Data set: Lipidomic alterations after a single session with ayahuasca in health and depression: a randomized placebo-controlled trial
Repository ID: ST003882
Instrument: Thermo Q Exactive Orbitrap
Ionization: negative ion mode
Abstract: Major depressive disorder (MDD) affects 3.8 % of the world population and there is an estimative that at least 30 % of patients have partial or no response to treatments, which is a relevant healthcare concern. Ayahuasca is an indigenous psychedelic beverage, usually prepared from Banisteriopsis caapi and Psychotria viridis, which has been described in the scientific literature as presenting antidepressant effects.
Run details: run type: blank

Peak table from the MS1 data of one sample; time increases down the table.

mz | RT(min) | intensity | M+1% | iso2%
241.072 | 5.11 | 6.3e4 | - | -
145.087 | 5.12 | 9.4e4 | - | -
142.910 | 5.12 | 6.9e4 | - | -
313.239 | 5.12 | 6.2e4 | - | -
147.970 | 5.12 | 6.2e4 | - | -
359.208 | 5.13 | 7.4e4 | - | -
316.925 | 5.13 | 7.3e4 | - | -
222.976 | 5.15 | 6.2e4 | - | -
116.080 | 5.16 | 7.4e4 | - | -
183.005 | 5.16 | 7.1e4 | - | -
189.007 | 5.16 | 6.7e4 | - | -
465.280 | 5.17 | 7.4e4 | - | -
157.035 | 5.17 | 7.4e4 | - | -
225.150 | 5.17 | 6.9e4 | - | -
415.197 | 5.17 | 6.7e4 | - | -
375.185 | 5.18 | 2.1e5 | - | -
259.119 | 5.18 | 6.3e4 | - | -
213.113 | 5.19 | 9.0e4 | - | -
161.046 | 5.19 | 8.6e4 | - | -
176.981 | 5.19 | 8.4e4 | - | -
255.124 | 5.19 | 7.9e4 | - | -
428.915 | 5.19 | 7.4e4 | - | -
824.582 | 5.19 | 7.1e4 | - | -
146.961 | 5.21 | 1.5e5 | - | -
541.323 | 5.21 | 1.2e5 | - | -
173.045 | 5.21 | 7.8e4 | - | -
246.994 | 5.21 | 7.4e4 | - | -
591.279 | 5.21 | 6.4e4 | - | -
365.246 | 5.22 | 3.5e5 | 24 | 39
197.963 | 5.22 | 1.8e5 | - | -
387.026 | 5.22 | 1.1e5 | - | -
300.263 | 5.22 | 8.8e4 | - | -
331.176 | 5.22 | 8.1e4 | - | -
127.997 | 5.22 | 7.0e4 | - | -
539.345 | 5.22 | 6.7e4 | - | -
375.275 | 5.23 | 1.1e5 | - | -
624.236 | 5.23 | 9.7e4 | - | -
253.144 | 5.23 | 8.1e4 | - | -
249.150 | 5.23 | 6.6e4 | - | -
217.014 | 5.24 | 2.7e5 | - | -
217.091 | 5.24 | 9.1e4 | - | -
141.063 | 5.24 | 8.9e4 | - | -
327.254 | 5.24 | 7.6e4 | - | -
251.148 | 5.24 | 7.1e4 | - | -
343.037 | 5.24 | 6.4e4 | - | -
183.033 | 5.24 | 6.1e4 | - | -
203.093 | 5.26 | 6.8e4 | - | -
457.998 | 5.26 | 6.6e4 | - | -
472.917 | 5.27 | 7.5e4 | - | -
139.023 | 5.27 | 6.5e4 | - | -
356.977 | 5.28 | 7.5e4 | - | -
361.187 | 5.28 | 6.3e4 | - | -
146.974 | 5.29 | 6.1e4 | - | -
186.114 | 5.31 | 9.2e4 | - | -
389.182 | 5.31 | 6.8e4 | - | -
396.146 | 5.31 | 6.7e4 | - | -
508.813 | 5.31 | 6.6e4 | - | -
122.025 | 5.32 | 6.5e4 | - | -
113.024 | 5.32 | 6.4e4 | - | -
141.062 | 5.33 | 1.2e5 | - | -
391.316 | 5.33 | 7.0e4 | - | -
290.906 | 5.34 | 8.6e4 | - | -
413.221 | 5.34 | 6.6e4 | - | -
470.261 | 5.35 | 1.2e5 | - | -
216.916 | 5.35 | 1.1e5 | - | -
221.067 | 5.35 | 7.8e4 | - | -
364.928 | 5.37 | 7.2e4 | - | -
347.878 | 5.37 | 7.0e4 | - | -
375.166 | 5.37 | 6.3e4 | - | -
218.963 | 5.37 | 6.1e4 | - | -
117.056 | 5.38 | 8.4e4 | - | -
286.951 | 5.38 | 7.9e4 | - | -
428.915 | 5.38 | 6.8e4 | - | -
163.077 | 5.38 | 6.4e4 | - | -
216.989 | 5.39 | 1.2e5 | - | -
372.866 | 5.39 | 7.9e4 | - | -
188.972 | 5.39 | 6.5e4 | - | -
129.019 | 5.40 | 9.9e4 | - | -
157.994 | 5.40 | 6.2e4 | - | -
471.282 | 5.42 | 2.1e5 | - | -
267.233 | 5.42 | 1.4e5 | - | -
219.999 | 5.42 | 9.2e4 | - | -
149.061 | 5.42 | 9.0e4 | - | -
490.873 | 5.42 | 8.7e4 | - | -
479.323 | 5.42 | 8.1e4 | - | -
301.078 | 5.42 | 6.6e4 | - | -
159.976 | 5.42 | 6.5e4 | - | -
531.284 | 5.43 | 1.1e5 | - | -
189.007 | 5.43 | 1.0e5 | - | -
301.011 | 5.43 | 1.0e5 | - | -
319.034 | 5.43 | 9.9e4 | - | -
201.077 | 5.43 | 9.9e4 | - | -
183.033 | 5.43 | 9.8e4 | - | -
169.017 | 5.43 | 9.4e4 | - | -
275.026 | 5.43 | 8.9e4 | - | -
139.077 | 5.43 | 8.4e4 | - | -
173.045 | 5.43 | 8.3e4 | - | -
298.247 | 5.43 | 8.1e4 | - | -
469.262 | 5.43 | 7.7e4 | - | -
229.045 | 5.43 | 7.3e4 | - | -
202.996 | 5.43 | 6.8e4 | - | -
392.266 | 5.44 | 2.4e5 | - | -
437.276 | 5.44 | 1.6e5 | - | -
372.275 | 5.44 | 1.2e5 | - | -
118.041 | 5.44 | 1.0e5 | - | -
415.234 | 5.44 | 9.7e4 | - | -
271.228 | 5.44 | 9.5e4 | - | -
139.007 | 5.44 | 9.2e4 | - | -
511.330 | 5.44 | 6.1e4 | - | -
513.302 | 5.45 | 3.0e5 | - | -
389.087 | 5.45 | 2.4e5 | - | -
389.501 | 5.45 | 2.2e5 | - | -
282.971 | 5.45 | 1.7e5 | - | -
381.337 | 5.45 | 1.7e5 | - | -
318.037 | 5.45 | 1.5e5 | - | -
547.312 | 5.45 | 1.3e5 | - | -
423.384 | 5.45 | 1.3e5 | - | -
616.325 | 5.45 | 1.2e5 | - | -
401.218 | 5.45 | 1.2e5 | - | -
245.103 | 5.45 | 1.1e5 | - | -
298.156 | 5.45 | 1.1e5 | - | -
140.973 | 5.45 | 1.0e5 | - | -
445.243 | 5.45 | 1.0e5 | - | -
217.108 | 5.45 | 9.4e4 | - | -
259.119 | 5.45 | 9.2e4 | - | -
452.073 | 5.45 | 8.3e4 | - | -
359.208 | 5.45 | 7.3e4 | - | -
333.156 | 5.45 | 7.2e4 | - | -
287.045 | 5.45 | 6.0e4 | - | -
618.299 | 5.47 | 4.0e5 | 52 | -
265.148 | 5.47 | 2.7e5 | - | -
538.349 | 5.47 | 2.6e5 | - | -
507.354 | 5.47 | 2.2e5 | - | -
228.045 | 5.47 | 2.0e5 | - | -
337.236 | 5.47 | 2.0e5 | - | -
496.313 | 5.47 | 1.9e5 | - | -
207.012 | 5.47 | 1.6e5 | - | -
585.510 | 5.47 | 1.6e5 | - | -
280.236 | 5.47 | 1.3e5 | - | -
818.588 | 5.47 | 1.1e5 | - | -
231.087 | 5.47 | 1.1e5 | - | -
431.229 | 5.47 | 1.0e5 | - | -
343.176 | 5.47 | 9.6e4 | - | -
357.192 | 5.47 | 8.8e4 | - | -
197.119 | 5.47 | 8.3e4 | - | -
213.077 | 5.47 | 8.3e4 | - | -
257.103 | 5.47 | 8.2e4 | - | -
259.155 | 5.47 | 8.0e4 | - | -
136.863 | 5.47 | 7.7e4 | - | -
344.999 | 5.47 | 7.7e4 | - | -
227.092 | 5.47 | 7.2e4 | - | -
473.281 | 5.47 | 7.2e4 | - | -
430.991 | 5.47 | 6.6e4 | - | -
280.974 | 5.48 | 3.2e5 | - | -
213.026 | 5.48 | 1.8e5 | - | -
445.257 | 5.48 | 1.5e5 | - | -
510.329 | 5.48 | 1.5e5 | - | -
173.082 | 5.48 | 1.2e5 | - | -
572.804 | 5.48 | 1.1e5 | - | -
116.929 | 5.48 | 1.1e5 | - | -
614.984 | 5.48 | 9.9e4 | - | -
347.171 | 5.48 | 8.3e4 | - | -
189.980 | 5.48 | 7.9e4 | - | -
229.108 | 5.48 | 7.8e4 | - | -
117.056 | 5.48 | 7.1e4 | - | -
217.013 | 5.49 | 2.6e5 | - | -
285.207 | 5.49 | 1.2e5 | - | -
178.963 | 5.49 | 1.0e5 | - | -
216.989 | 5.50 | 1.3e5 | - | -
176.981 | 5.50 | 8.4e4 | - | -
161.046 | 5.50 | 8.0e4 | - | -
225.113 | 5.50 | 6.4e4 | - | -
145.087 | 5.52 | 1.1e5 | - | -
171.066 | 5.52 | 1.0e5 | - | -
369.301 | 5.52 | 7.7e4 | - | -
122.025 | 5.52 | 7.4e4 | - | -
140.913 | 5.53 | 1.2e5 | - | -
316.925 | 5.53 | 8.7e4 | - | -
372.866 | 5.53 | 7.9e4 | - | -
283.192 | 5.53 | 7.8e4 | - | -
146.960 | 5.54 | 1.3e5 | - | -
141.056 | 5.54 | 6.4e4 | - | -
251.148 | 5.55 | 8.0e4 | - | -
125.043 | 5.56 | 8.2e4 | - | -
313.239 | 5.56 | 6.7e4 | - | -
297.280 | 5.57 | 1.1e5 | - | -
371.171 | 5.57 | 1.0e5 | - | -
186.114 | 5.59 | 1.0e5 | - | -
230.028 | 5.59 | 8.2e4 | - | -
415.234 | 5.59 | 7.6e4 | - | -
129.019 | 5.59 | 6.9e4 | - | -
141.011 | 5.60 | 2.6e5 | - | -
194.928 | 5.60 | 1.1e5 | - | -
171.020 | 5.60 | 9.6e4 | - | -
146.918 | 5.60 | 6.5e4 | - | -
345.192 | 5.60 | 6.3e4 | - | -
413.221 | 5.61 | 8.0e4 | - | -
209.004 | 5.61 | 7.1e4 | - | -
149.009 | 5.62 | 7.7e4 | - | -
189.007 | 5.62 | 7.5e4 | - | -
550.839 | 5.62 | 7.2e4 | - | -
418.913 | 5.62 | 6.6e4 | - | -
193.087 | 5.62 | 6.3e4 | - | -
172.106 | 5.62 | 6.2e4 | - | -
188.898 | 5.64 | 1.8e5 | - | -
387.203 | 5.64 | 1.2e5 | - | -
249.150 | 5.64 | 8.6e4 | - | -
219.999 | 5.64 | 8.0e4 | - | -
229.045 | 5.64 | 6.7e4 | - | -
490.873 | 5.65 | 8.0e4 | - | -
412.874 | 5.65 | 7.7e4 | - | -
194.940 | 5.65 | 6.0e4 | - | -
131.061 | 5.66 | 7.6e4 | - | -
116.080 | 5.66 | 7.5e4 | - | -
216.985 | 5.66 | 7.5e4 | - | -
343.176 | 5.66 | 7.0e4 | - | -
146.960 | 5.67 | 1.3e5 | - | -
157.051 | 5.67 | 1.0e5 | - | -
243.160 | 5.67 | 9.1e4 | - | -
255.124 | 5.67 | 7.5e4 | - | -
163.076 | 5.67 | 6.2e4 | - | -
227.092 | 5.69 | 9.2e4 | - | -
171.066 | 5.69 | 7.9e4 | - | -
225.113 | 5.69 | 7.2e4 | - | -
315.181 | 5.69 | 7.1e4 | - | -
141.062 | 5.70 | 1.1e5 | - | -
465.280 | 5.70 | 9.5e4 | - | -
415.307 | 5.70 | 9.4e4 | - | -
257.240 | 5.70 | 9.2e4 | - | -
125.900 | 5.70 | 8.9e4 | - | -
255.961 | 5.70 | 7.1e4 | - | -
451.876 | 5.70 | 6.9e4 | - | -
141.012 | 5.71 | 1.4e5 | - | -
217.088 | 5.71 | 1.3e5 | - | -
541.323 | 5.71 | 8.9e4 | - | -
175.098 | 5.71 | 8.4e4 | - | -
216.915 | 5.71 | 8.1e4 | - | -
136.863 | 5.71 | 7.8e4 | - | -
457.998 | 5.71 | 7.4e4 | - | -
165.041 | 5.71 | 7.1e4 | - | -
298.156 | 5.71 | 7.1e4 | - | -
352.949 | 5.71 | 6.8e4 | - | -
256.958 | 5.71 | 6.8e4 | - | -
116.929 | 5.71 | 6.5e4 | - | -
221.067 | 5.72 | 7.3e4 | - | -
347.878 | 5.72 | 7.0e4 | - | -
147.013 | 5.72 | 6.9e4 | - | -
568.226 | 5.72 | 6.6e4 | - | -
113.024 | 5.72 | 6.5e4 | - | -
100.934 | 5.72 | 6.5e4 | - | -
216.985 | 5.72 | 6.1e4 | - | -
197.118 | 5.73 | 7.9e4 | - | -
283.192 | 5.73 | 6.7e4 | - | -
333.156 | 5.75 | 7.9e4 | - | -
153.092 | 5.76 | 6.4e4 | - | -
371.171 | 5.76 | 6.2e4 | - | -
410.162 | 5.76 | 6.0e4 | - | -
173.045 | 5.77 | 6.8e4 | - | -
341.196 | 5.77 | 6.2e4 | - | -
148.970 | 5.78 | 2.5e5 | - | -
619.300 | 5.78 | 7.9e4 | - | -
141.026 | 5.78 | 6.3e4 | - | -
471.263 | 5.79 | 6.3e4 | - | -
193.087 | 5.79 | 6.1e4 | - | -
215.165 | 5.81 | 6.2e4 | - | -
365.267 | 5.82 | 2.4e5 | 30 | -
146.960 | 5.82 | 1.2e5 | - | -
343.176 | 5.82 | 7.3e4 | - | -
445.243 | 5.82 | 6.6e4 | - | -
413.221 | 5.82 | 6.3e4 | - | -
379.252 | 5.83 | 2.4e5 | 34 | -
233.979 | 5.83 | 1.1e5 | - | -
424.856 | 5.83 | 8.0e4 | - | -
293.946 | 5.83 | 6.6e4 | - | -
301.166 | 5.83 | 6.6e4 | - | -
127.076 | 5.84 | 8.2e4 | - | -
391.316 | 5.84 | 7.0e4 | - | -
259.119 | 5.86 | 7.5e4 | - | -
172.106 | 5.86 | 6.8e4 | - | -
550.839 | 5.86 | 6.6e4 | - | -
234.929 | 5.86 | 6.3e4 | - | -
270.252 | 5.87 | 1.3e5 | - | -
140.972 | 5.87 | 1.2e5 | - | -
217.086 | 5.87 | 1.1e5 | - | -
513.303 | 5.87 | 1.0e5 | - | -
139.007 | 5.87 | 8.6e4 | - | -
591.280 | 5.87 | 8.5e4 | - | -
389.182 | 5.87 | 7.8e4 | - | -
391.306 | 5.87 | 7.5e4 | - | -
469.311 | 5.87 | 7.4e4 | - | -
569.222 | 5.87 | 7.3e4 | - | -
393.905 | 5.88 | 1.1e5 | - | -
189.980 | 5.88 | 7.8e4 | - | -
508.813 | 5.88 | 7.4e4 | - | -
435.861 | 5.88 | 7.0e4 | - | -
122.025 | 5.88 | 6.2e4 | - | -
149.061 | 5.89 | 8.8e4 | - | -
173.045 | 5.89 | 8.5e4 | - | -
451.875 | 5.89 | 6.1e4 | - | -
300.080 | 5.91 | 1.0e5 | - | -
336.894 | 5.91 | 8.2e4 | - | -
357.192 | 5.91 | 7.5e4 | - | -
154.944 | 5.91 | 6.4e4 | - | -
465.280 | 5.92 | 1.1e5 | - | -
287.045 | 5.92 | 7.9e4 | - | -
237.951 | 5.92 | 7.7e4 | - | -
189.007 | 5.92 | 7.3e4 | - | -
163.076 | 5.92 | 6.4e4 | - | -
333.156 | 5.92 | 6.0e4 | - | -
332.884 | 5.92 | 6.0e4 | - | -
522.239 | 5.92 | 6.0e4 | - | -
217.017 | 5.93 | 1.2e5 | - | -
361.187 | 5.93 | 7.3e4 | - | -
259.155 | 5.93 | 6.9e4 | - | -
217.089 | 5.94 | 1.3e5 | - | -
369.301 | 5.94 | 8.1e4 | - | -
161.046 | 5.94 | 7.1e4 | - | -
375.203 | 5.94 | 6.8e4 | - | -
231.087 | 5.95 | 7.1e4 | - | -
345.155 | 5.95 | 6.8e4 | - | -
127.997 | 5.95 | 6.7e4 | - | -
355.978 | 5.97 | 3.8e5 | - | -
371.170 | 5.97 | 6.3e4 | - | -
157.036 | 5.98 | 7.6e4 | - | -
157.994 | 5.98 | 7.3e4 | - | -
406.936 | 5.98 | 7.2e4 | - | -
457.244 | 5.98 | 6.5e4 | - | -
415.307 | 5.99 | 2.1e5 | 37 | -
140.986 | 5.99 | 8.2e4 | - | -
147.970 | 5.99 | 6.0e4 | - | -
190.895 | 6.00 | 1.4e5 | - | -
136.863 | 6.00 | 7.7e4 | - | -
510.329 | 6.00 | 7.7e4 | - | -
568.226 | 6.00 | 7.0e4 | - | -
453.289 | 6.02 | 1.2e5 | - | -
188.972 | 6.02 | 9.1e4 | - | -
117.056 | 6.02 | 8.7e4 | - | -
303.145 | 6.02 | 8.0e4 | - | -
290.906 | 6.02 | 7.7e4 | - | -
251.148 | 6.02 | 6.5e4 | - | -
285.134 | 6.02 | 6.4e4 | - | -
193.087 | 6.02 | 6.2e4 | - | -
146.972 | 6.03 | 1.5e5 | - | -
356.977 | 6.03 | 9.4e4 | - | -
522.239 | 6.03 | 9.0e4 | - | -
274.962 | 6.03 | 7.9e4 | - | -
327.254 | 6.03 | 6.8e4 | - | -
442.867 | 6.04 | 1.2e5 | - | -
391.316 | 6.04 | 1.1e5 | - | -
215.165 | 6.04 | 7.8e4 | - | -
141.011 | 6.05 | 2.3e5 | - | -
186.114 | 6.05 | 7.6e4 | - | -
301.129 | 6.05 | 7.1e4 | - | -
216.989 | 6.07 | 1.4e5 | - | -
141.063 | 6.07 | 1.1e5 | - | -
418.913 | 6.07 | 7.6e4 | - | -
153.092 | 6.07 | 6.0e4 | - | -
469.885 | 6.08 | 1.6e5 | - | -
619.300 | 6.08 | 7.6e4 | - | -
217.014 | 6.09 | 3.0e5 | - | -
116.929 | 6.09 | 7.1e4 | - | -
235.170 | 6.09 | 6.5e4 | - | -
343.176 | 6.10 | 8.1e4 | - | -
428.915 | 6.10 | 6.6e4 | - | -
286.951 | 6.11 | 7.7e4 | - | -
490.873 | 6.11 | 7.3e4 | - | -
122.033 | 6.13 | 9.8e4 | - | -
139.007 | 6.13 | 7.7e4 | - | -
245.103 | 6.13 | 7.2e4 | - | -
550.840 | 6.13 | 6.9e4 | - | -
366.886 | 6.15 | 2.1e5 | - | -
217.089 | 6.15 | 1.3e5 | - | -
375.166 | 6.15 | 8.5e4 | - | -
415.234 | 6.15 | 8.1e4 | - | -
142.910 | 6.15 | 7.3e4 | - | -
331.176 | 6.16 | 9.1e4 | - | -
243.160 | 6.16 | 9.0e4 | - | -
213.114 | 6.16 | 8.7e4 | - | -
183.005 | 6.16 | 7.9e4 | - | -
209.004 | 6.16 | 7.7e4 | - | -
301.078 | 6.16 | 7.3e4 | - | -
269.139 | 6.16 | 7.1e4 | - | -
433.208 | 6.16 | 7.1e4 | - | -
253.144 | 6.16 | 7.0e4 | - | -
451.876 | 6.18 | 6.2e4 | - | -
259.155 | 6.18 | 6.0e4 | - | -
141.011 | 6.19 | 2.3e5 | - | -
465.280 | 6.19 | 1.2e5 | - | -
387.203 | 6.19 | 8.9e4 | - | -
428.915 | 6.19 | 8.2e4 | - | -
223.028 | 6.19 | 6.9e4 | - | -
282.252 | 6.20 | 1.1e5 | - | -
140.973 | 6.20 | 9.9e4 | - | -
142.012 | 6.20 | 9.7e4 | - | -
229.108 | 6.20 | 9.6e4 | - | -
213.077 | 6.20 | 7.8e4 | - | -
157.036 | 6.20 | 6.7e4 | - | -
303.145 | 6.20 | 6.3e4 | - | -
246.994 | 6.21 | 9.3e4 | - | -
412.950 | 6.21 | 7.2e4 | - | -
